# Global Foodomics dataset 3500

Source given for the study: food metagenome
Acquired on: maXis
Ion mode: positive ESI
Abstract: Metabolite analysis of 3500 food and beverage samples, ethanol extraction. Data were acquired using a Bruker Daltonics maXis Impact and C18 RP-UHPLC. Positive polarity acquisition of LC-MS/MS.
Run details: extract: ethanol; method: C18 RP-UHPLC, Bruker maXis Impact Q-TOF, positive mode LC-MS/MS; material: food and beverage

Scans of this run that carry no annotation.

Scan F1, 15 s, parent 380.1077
MZ: [98.9752,119.0173,128.0223,134.0233,140.0221,146.0233,149.0279,152.0233,155.0282,158.9962,161.0281,164.0327,170.0337,170.9965,177.0065,179.0389,182.0333,189.0072,191.0389,195.0176,200.0440,201.0072,201.0454,203.0526,209.0490,219.0174,237.0285,290.0753]
rel: [0.049,0.040,0.041,0.043,0.070,0.068,0.087,0.089,0.200,0.159,0.248,0.061,0.301,0.037,0.178,0.037,0.134,0.069,0.622,0.039,1.000,0.073,0.037,0.581,0.177,0.198,0.055,0.062]

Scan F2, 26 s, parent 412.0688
MZ: [142.0405,153.0137,161.0399,163.0158,166.0010,188.9951,201.0366,203.0477,215.0170,220.0406,223.0114,229.0309,230.0314,231.0448,231.0842,232.0862,235.0034,265.0601,267.0053,291.0231]
rel: [0.064,0.074,0.089,0.074,0.052,0.071,0.040,0.094,0.157,0.041,0.053,0.230,0.081,0.053,1.000,0.135,0.071,0.050,0.077,0.042]

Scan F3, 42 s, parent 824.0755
MZ: [203.0516,204.0569,644.0109,645.0162]
rel: [0.508,0.035,1.000,0.173]

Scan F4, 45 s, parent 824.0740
MZ: [203.0524,204.0544,466.9672,644.0123,645.0167]
rel: [0.522,0.043,0.042,1.000,0.123]

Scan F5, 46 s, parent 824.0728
MZ: [203.0518,204.0560,643.8898,644.0106,645.0154]
rel: [0.663,0.053,0.041,1.000,0.211]

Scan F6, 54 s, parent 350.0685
MZ: [111.0044,120.0073,134.0046,139.0013,143.0098,144.0067,148.0195,153.0128,156.9986,157.0253,157.0484,158.9953,166.0019,167.0280,167.9990,177.0072,180.0162,182.0150,186.9921,189.0044,191.0223,203.0210,205.0036,205.0367,217.0373,233.0332,240.0403,251.0441]
rel: [0.307,0.479,0.321,0.525,0.603,0.303,0.245,0.573,0.421,0.783,0.295,0.368,0.571,0.205,0.300,0.328,0.285,0.242,0.217,0.303,0.218,1.000,0.226,0.245,0.448,0.345,0.301,0.253]

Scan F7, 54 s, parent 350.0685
MZ: [111.0042,120.0061,129.0172,134.0061,139.0027,143.0101,144.0076,148.0195,153.0127,157.0016,157.0260,166.0021,167.0273,177.0040,180.0168,182.0162,186.9912,187.0263,189.0060,191.0221,203.0218,205.0018,205.0343,215.0226,217.0350,233.0324,240.0384,251.0458]
rel: [0.342,0.487,0.181,0.357,0.606,0.366,0.299,0.269,0.763,0.229,0.882,0.583,0.192,0.196,0.412,0.250,0.192,0.222,0.241,0.286,1.000,0.252,0.189,0.338,0.295,0.263,0.363,0.364]

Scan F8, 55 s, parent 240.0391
MZ: [68.9966,98.0116,101.9968,103.0069,107.0166,111.0057,112.9991,115.0075,115.0380,120.0073,124.9934,129.0175,130.0218,133.0165,133.0491,134.0045,139.0026,140.9855,143.0049,144.9807,157.0153,157.0494,158.9966,177.0062,186.9904,202.9863,205.0012,205.0358]
rel: [0.062,0.057,0.068,0.059,0.134,0.665,0.060,0.071,0.070,0.323,0.057,0.236,0.066,0.066,0.072,0.073,1.000,0.071,0.057,0.069,0.157,0.280,0.084,0.079,0.055,0.062,0.080,0.048]

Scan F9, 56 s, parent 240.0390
MZ: [68.9977,101.9956,103.0072,107.0191,111.0055,115.0062,120.0070,129.0188,133.0488,139.0020,140.9827,143.0071,157.0142,157.0513,169.0262,177.0088,195.0167,205.0390]
rel: [0.101,0.070,0.077,0.106,0.738,0.067,0.355,0.305,0.061,1.000,0.064,0.089,0.148,0.236,0.048,0.142,0.083,0.054]

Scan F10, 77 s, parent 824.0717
MZ: [203.0534,622.0304,644.0103,645.0144]
rel: [0.322,0.052,1.000,0.160]

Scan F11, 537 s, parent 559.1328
MZ: [223.0626,224.0646,225.0390,225.0594,226.0430,227.0391,285.0123,287.0045,299.0613,301.0589,355.0623,356.0773,357.0691,358.0710,559.1297]
rel: [0.050,0.028,0.042,0.050,0.030,0.050,0.042,0.044,0.056,0.056,0.027,0.027,0.087,0.026,1.000]

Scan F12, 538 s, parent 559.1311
MZ: [223.0661,224.0683,225.0605,227.0399,283.0487,285.0072,286.0136,287.0076,299.0672,300.0638,301.0601,302.0624,355.0660,356.0732,357.0700,358.0653,359.0609,361.0319,373.1007,559.1318]
rel: [0.060,0.046,0.060,0.037,0.018,0.035,0.046,0.044,0.057,0.043,0.089,0.023,0.029,0.029,0.101,0.022,0.024,0.024,0.029,1.000]

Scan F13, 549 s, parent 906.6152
MZ: [188.0899,206.1045,220.0355,221.0333,265.2523,286.0669,304.0795,305.9803,326.0649,601.5136,603.5360,604.5332,605.5410,822.5648,870.5812,871.5931]
rel: [0.043,0.034,0.069,0.030,0.048,0.029,0.047,0.041,0.046,0.057,1.000,0.386,0.125,0.094,0.031,0.031]

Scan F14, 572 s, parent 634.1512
MZ: [223.0624,224.0659,225.0423,285.0096,286.0107,287.0099,288.0110,299.0576,300.0624,301.0615,302.0603,355.0779,356.0763,357.0685,358.0686,361.0260,362.0255,373.0962,374.0984,411.3475,412.3523,634.1499]
rel: [0.056,0.061,0.038,0.041,0.070,0.058,0.033,0.037,0.061,0.073,0.056,0.042,0.057,0.115,0.124,0.047,0.035,0.025,0.030,0.030,0.030,1.000]

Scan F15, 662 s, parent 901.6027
MZ: [475.2816,591.3751,649.4220,901.5940]
rel: [0.032,0.028,0.039,1.000]

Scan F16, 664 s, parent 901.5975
MZ: [115.0744,475.2845,533.3289,591.3735,649.4057,707.4601,899.1309,901.5980]
rel: [0.029,0.031,0.033,0.039,0.046,0.048,0.043,1.000]

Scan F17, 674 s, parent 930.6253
MZ: [87.0444,99.0795,533.3327,765.4788,930.6202]
rel: [0.031,0.040,0.032,0.032,1.000]

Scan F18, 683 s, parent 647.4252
MZ: [632.1055,632.4199,632.7570,633.0951,645.5426,647.4221]
rel: [0.052,0.088,0.098,0.061,0.262,1.000]

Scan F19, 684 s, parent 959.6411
MZ: [157.1270,417.2450,707.4557,765.5065,957.1718,959.6382]
rel: [0.030,0.030,0.050,0.050,0.039,1.000]

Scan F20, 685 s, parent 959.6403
MZ: [87.0431,99.0801,649.4169,707.4560,765.4834,823.5703,939.6349,959.6384]
rel: [0.035,0.031,0.030,0.033,0.033,0.032,0.032,1.000]

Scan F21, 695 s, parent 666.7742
MZ: [475.2871,533.3315,622.0417,651.4261,651.7692,664.4457,666.7707]
rel: [0.044,0.074,0.044,0.059,0.128,0.041,1.000]

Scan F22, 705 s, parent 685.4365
MZ: [670.7928,685.4374]
rel: [0.005,1.000]

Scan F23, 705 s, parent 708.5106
MZ: [439.2060,440.2119,495.2653,496.2683,497.2761,551.3291,552.3325,553.3376,607.3909,608.3361,608.3957,609.3970,663.3386,663.4572,664.4588,665.4637,686.4528,686.7816,705.4595,705.7945,708.5150]
rel: [0.101,0.031,0.617,0.175,0.047,0.983,0.327,0.075,1.000,0.033,0.413,0.086,0.021,0.797,0.453,0.091,0.034,0.030,0.029,0.022,0.039]

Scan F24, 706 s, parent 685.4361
MZ: [685.4362]
rel: [1.000]

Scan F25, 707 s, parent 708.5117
MZ: [439.2044,440.2037,495.2669,496.2711,497.2720,551.3290,552.3334,553.3391,607.3911,608.3947,609.4005,610.4039,663.4532,664.4562,665.4642,705.4659]
rel: [0.162,0.040,0.691,0.195,0.027,0.896,0.353,0.046,1.000,0.395,0.090,0.028,0.850,0.367,0.070,0.026]

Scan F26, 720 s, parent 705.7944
MZ: [481.3075,495.2649,496.2729,510.3217,551.3264,552.3402,607.3914,608.3965,663.4537,664.4610,690.1324,690.8022,705.7972]
rel: [0.035,0.079,0.034,0.038,0.119,0.057,0.171,0.037,0.119,0.051,0.036,0.082,1.000]

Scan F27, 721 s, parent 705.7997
MZ: [423.2643,452.2868,495.2694,510.3376,551.3380,591.3744,607.3868,649.4164,663.4489,690.1331,690.4742,690.7967,705.7980]
rel: [0.034,0.040,0.041,0.064,0.061,0.030,0.085,0.027,0.100,0.059,0.031,0.060,1.000]

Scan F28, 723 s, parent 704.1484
MZ: [475.2840,481.3010,495.2768,510.3238,551.3274,607.3940,649.4119,663.4498,690.1257,690.4641,690.8031]
rel: [0.407,0.291,0.381,0.507,0.522,0.817,0.302,0.492,0.481,1.000,0.373]

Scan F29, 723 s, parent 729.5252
MZ: [439.3781,440.3761,461.3565,462.3698,661.5353,662.5403,663.5451,685.4354,686.4417,687.4485,705.4651,705.7966,706.1295,727.4604,727.9702]
rel: [0.213,0.075,0.137,0.064,1.000,0.560,0.187,0.558,0.365,0.067,0.121,0.100,0.067,0.068,0.066]

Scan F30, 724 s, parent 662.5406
MZ: [183.1759,439.3787,440.3799,461.3588,462.3621,463.3679,662.5444]
rel: [0.170,0.566,0.148,0.436,0.158,0.079,1.000]
